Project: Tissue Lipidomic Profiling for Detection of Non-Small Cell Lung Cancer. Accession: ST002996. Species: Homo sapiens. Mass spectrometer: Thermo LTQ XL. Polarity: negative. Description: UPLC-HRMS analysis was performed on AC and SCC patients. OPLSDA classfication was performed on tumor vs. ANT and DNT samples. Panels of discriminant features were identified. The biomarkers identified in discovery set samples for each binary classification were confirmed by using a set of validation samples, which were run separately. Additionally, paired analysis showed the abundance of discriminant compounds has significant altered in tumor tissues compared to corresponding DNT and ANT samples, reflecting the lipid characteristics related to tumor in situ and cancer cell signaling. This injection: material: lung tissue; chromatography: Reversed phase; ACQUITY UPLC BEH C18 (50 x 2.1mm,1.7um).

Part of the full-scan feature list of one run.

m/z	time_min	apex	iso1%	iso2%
1092.6632	13.74	1.2e5	-	-
1072.6909	13.74	1.1e5	-	-
156.0556	13.74	1.1e5	-	-
668.6205	13.74	1.1e5	-	-
197.0460	13.74	8.6e4	-	-
132.0554	13.74	8.1e4	-	-
1086.6721	13.74	7.9e4	-	-
171.0665	13.74	7.6e4	-	-
120.0190	13.74	6.8e4	-	-
228.0802	13.74	5.8e4	-	-
109.9982	13.74	5.6e4	-	-
455.1021	13.76	4.1e5	-	-
231.9312	13.76	3.7e5	-	-
187.9410	13.76	2.5e5	-	-
938.6718	13.76	2.3e5	69	-
856.6638	13.76	2.2e5	-	-
1134.7879	13.76	2.0e5	-	-
224.8031	13.76	2.0e5	-	-
1034.7385	13.76	1.7e5	-	-
786.6020	13.76	1.5e5	-	-
154.9975	13.76	1.4e5	-	-
891.6949	13.76	1.3e5	-	-
776.6025	13.76	1.3e5	-	-
249.9779	13.76	1.2e5	-	-
1148.7246	13.76	1.1e5	-	-
316.7390	13.76	9.2e4	-	-
988.6873	13.76	8.4e4	-	-
861.6467	13.76	8.2e4	-	-
469.0215	13.76	8.0e4	-	-
131.3109	13.76	7.4e4	-	-
191.1068	13.76	7.3e4	-	-
728.6423	13.78	4.4e5	-	-
796.6293	13.78	3.0e5	-	-
624.5940	13.78	1.7e5	-	-
964.6896	13.78	1.3e5	-	-
131.2022	13.78	1.2e5	-	-
131.1990	13.78	1.1e5	-	-
131.3136	13.78	7.7e4	-	-
207.0671	13.78	6.7e4	-	-
162.8923	13.78	5.8e4	-	-
